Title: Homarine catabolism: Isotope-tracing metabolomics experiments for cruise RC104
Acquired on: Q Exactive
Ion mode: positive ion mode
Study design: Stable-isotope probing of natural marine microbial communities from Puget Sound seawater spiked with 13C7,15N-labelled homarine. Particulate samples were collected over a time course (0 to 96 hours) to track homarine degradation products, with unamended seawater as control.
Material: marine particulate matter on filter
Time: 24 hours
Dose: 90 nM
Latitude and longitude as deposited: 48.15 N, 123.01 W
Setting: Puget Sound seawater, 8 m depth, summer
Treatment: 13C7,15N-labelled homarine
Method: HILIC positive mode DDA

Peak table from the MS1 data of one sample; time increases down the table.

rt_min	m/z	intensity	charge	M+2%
8.74	153.1386	1.1e4	-	-
8.74	147.9836	8.7e3	-	-
8.74	165.0702	8.7e3	-	-
8.74	244.2634	8.1e3	-	-
8.74	536.1651	7.5e3	-	-
8.76	176.1048	7.9e4	1	-
8.76	89.1078	5.6e4	-	-
8.76	218.0025	3.0e4	-	-
8.76	170.1175	2.9e4	-	-
8.76	180.1180	2.9e4	-	-
8.76	88.0398	2.9e4	-	-
8.76	220.1331	2.7e4	-	-
8.76	168.9460	2.1e4	-	-
8.76	395.1419	2.0e4	-	-
8.76	212.0328	2.0e4	-	-
8.76	122.0065	1.8e4	-	-
8.76	116.1072	1.4e4	-	-
8.76	131.1180	1.3e4	-	-
8.76	114.0552	9.7e3	-	-
8.76	138.0662	9.3e3	-	-
8.76	77.0392	9.2e3	-	-
8.76	224.0707	9.0e3	-	-
8.76	188.0918	8.2e3	-	-
8.78	236.1602	6.3e4	-	-
8.78	156.9906	4.4e4	-	-
8.78	176.0916	3.1e4	-	-
8.78	159.0652	3.0e4	-	-
8.78	82.0657	2.3e4	-	-
8.78	240.1566	1.7e4	-	-
8.78	198.1277	1.6e4	-	-
8.78	235.0803	1.5e4	-	-
8.78	223.0964	1.4e4	-	-
8.78	359.2398	1.4e4	-	-
8.78	268.8932	1.4e4	-	-
8.78	149.0938	1.3e4	-	-
8.78	208.1696	1.3e4	-	-
8.78	117.1389	1.2e4	-	-
8.78	104.0373	1.1e4	-	-
8.78	223.0365	9.8e3	-	-
8.78	324.0588	9.8e3	-	-
8.78	65.0267	8.8e3	-	-
8.81	144.9274	6.6e4	-	-
8.81	163.0979	6.6e4	-	-
8.81	203.9556	3.2e4	-	-
8.81	201.1961	1.9e4	-	-
8.81	171.1855	1.6e4	-	-
8.81	177.4946	1.5e4	-	-
8.81	290.2687	1.3e4	-	-
8.81	82.0532	1.2e4	-	-
8.81	178.7232	1.2e4	-	-
8.81	179.0735	9.4e3	-	-
8.81	239.1422	8.8e3	-	-
8.81	169.1698	8.8e3	-	-
8.81	220.1654	8.1e3	-	-
8.81	189.0870	8.0e3	-	-
8.83	110.0352	3.5e4	-	-
8.83	176.1111	2.3e4	-	-
8.83	155.0540	2.1e4	-	-
8.83	210.1098	1.9e4	-	-
8.83	156.0636	1.4e4	-	-
8.83	157.0607	1.2e4	-	-
8.83	115.0949	1.1e4	-	-
8.83	117.1024	1.0e4	-	-
8.83	163.1094	9.4e3	-	-
8.83	113.0712	6.9e3	-	-
8.85	135.0302	7.8e4	-	-
8.85	155.0603	6.3e4	-	-
8.85	325.0877	4.6e4	-	-
8.85	175.0357	3.1e4	-	-
8.85	162.9290	3.1e4	-	-
8.85	255.1198	2.3e4	-	-
8.85	126.0775	1.5e4	-	-
8.85	206.1498	1.5e4	-	-
8.85	215.0651	1.4e4	-	-
8.85	139.0727	1.3e4	-	-
8.85	186.1965	1.1e4	-	-
8.85	127.0867	9.4e3	-	-
8.85	140.9972	8.9e3	-	-
8.87	190.0508	5.1e4	-	-
8.87	182.0785	4.3e4	-	-
8.87	196.0206	3.3e4	-	-
8.87	228.0800	2.6e4	-	-
8.87	60.0582	2.3e4	-	-
8.87	188.1280	2.3e4	-	-
8.87	183.0624	2.1e4	-	-
8.87	156.0573	1.8e4	-	-
8.87	206.0248	1.5e4	-	-
8.87	86.0844	1.5e4	-	-
8.87	237.0902	1.3e4	-	-
8.87	159.0845	1.2e4	-	-
8.87	152.5424	1.1e4	-	-
8.87	151.5731	1.1e4	-	-
8.87	160.1808	1.0e4	-	-
8.87	173.1284	8.4e3	-	-
8.89	153.0407	4.4e4	-	-
8.89	141.0509	3.7e4	-	-
8.89	124.0413	2.2e4	-	-
8.89	198.1117	2.1e4	-	-
8.89	260.1506	2.0e4	-	-
8.89	147.0916	1.7e4	-	-
8.89	198.0795	1.0e4	-	-
8.89	335.9846	7.8e3	-	-
8.89	212.2121	7.3e3	-	-
8.91	86.0606	7.4e4	-	-
8.91	179.0848	4.9e4	-	-
8.91	213.1266	3.5e4	-	-
8.91	84.0813	2.5e4	-	-
8.91	213.1094	1.9e4	-	-
8.91	258.1311	1.9e4	-	-
8.91	112.0620	1.2e4	-	-
8.91	436.3419	1.1e4	-	-
8.91	225.1457	1.0e4	-	-
8.91	261.1208	9.8e3	-	-
8.91	392.2873	9.7e3	-	-
8.91	182.1175	8.5e3	-	-
8.91	157.1699	8.0e3	-	-
8.91	217.1069	7.6e3	-	-
8.91	172.1332	7.2e3	-	-
8.91	131.1624	7.1e3	-	-
8.93	294.2021	3.2e4	-	-
8.93	237.1462	2.9e4	-	-
8.93	167.0676	1.8e4	-	-
8.93	262.1456	1.3e4	-	-
8.93	136.0216	1.2e4	-	-
8.93	217.1182	1.1e4	-	-
8.93	199.1149	1.1e4	-	-
8.93	171.0763	8.0e3	-	-
8.95	165.9239	2.8e4	-	-
8.95	173.0921	2.1e4	-	-
8.95	340.1227	2.0e4	-	-
8.95	121.3768	1.3e4	-	-
8.95	276.1552	1.3e4	-	-
8.95	336.3258	9.9e3	-	-
8.98	122.0313	7.2e4	-	-
8.98	213.1233	2.8e4	-	-
8.98	142.8692	2.3e4	-	-
8.98	337.9828	1.1e4	-	-
8.98	137.1073	9.2e3	-	-
8.98	213.0845	7.8e3	-	-
8.98	123.0554	7.3e3	-	-
8.98	324.0588	6.9e3	-	-
9.00	147.9731	4.7e4	-	-
9.00	84.0579	2.6e4	-	-
9.00	257.1493	9.8e3	-	-
9.00	238.1284	9.3e3	-	-
9.00	142.1226	8.8e3	-	-
9.00	269.1130	7.9e3	-	-
9.00	192.1747	7.5e3	-	-
9.02	149.9712	4.2e4	-	-
9.02	129.1023	1.3e4	-	-
9.02	229.1990	7.6e3	-	-
9.02	94.0530	6.7e3	-	-
9.04	130.0499	6.8e4	-	-
9.04	238.0934	1.7e4	-	-
9.04	119.0833	1.5e4	-	-
9.04	110.0604	8.4e3	-	-
9.04	121.0076	7.4e3	-	-
9.06	297.8859	1.1e4	-	-
9.06	202.9314	1.1e4	-	-
9.06	427.0109	9.2e3	-	-
9.06	280.1501	7.3e3	-	-
9.09	116.9847	2.2e4	-	-
9.09	317.8430	1.3e4	-	-
9.09	126.0528	1.3e4	-	-
9.09	513.7465	8.0e3	-	-
9.09	633.7748	8.0e3	-	-
9.11	222.1335	2.0e4	-	-
9.11	322.1871	1.2e4	-	-
9.11	315.8451	1.0e4	-	-
9.11	195.1229	6.9e3	-	-
9.13	114.9868	1.9e4	-	-
9.13	312.8877	1.4e4	-	-
9.13	182.0481	1.2e4	-	-
9.13	163.1440	9.0e3	-	-
9.13	338.9211	8.2e3	-	-
9.13	176.1434	7.4e3	-	-
9.13	197.1284	7.1e3	-	-
9.13	100.0857	6.6e3	-	-
9.15	605.7435	1.4e4	-	-
9.15	603.7455	1.1e4	-	-
9.15	198.0761	9.2e3	-	-
9.15	145.0784	8.0e3	-	-
9.15	607.7410	7.7e3	-	-
9.15	608.7008	7.6e3	-	-
9.15	612.6970	7.0e3	-	-
9.18	186.0423	2.5e4	-	-
9.18	184.0444	2.2e4	-	-
9.18	310.8897	1.5e4	-	-
9.18	301.8818	9.1e3	-	-
9.18	442.1916	9.1e3	-	-
9.20	159.0764	5.2e4	-	-
9.20	119.0835	4.1e4	-	-
9.20	169.0607	1.3e4	-	-
9.20	610.6989	1.2e4	-	-
9.20	258.1084	1.1e4	-	-
9.20	226.1185	8.2e3	-	-
9.20	121.0900	7.5e3	-	-
9.23	198.1237	6.1e4	-	-
9.23	120.0931	1.2e4	-	-
9.23	149.1285	1.0e4	-	-
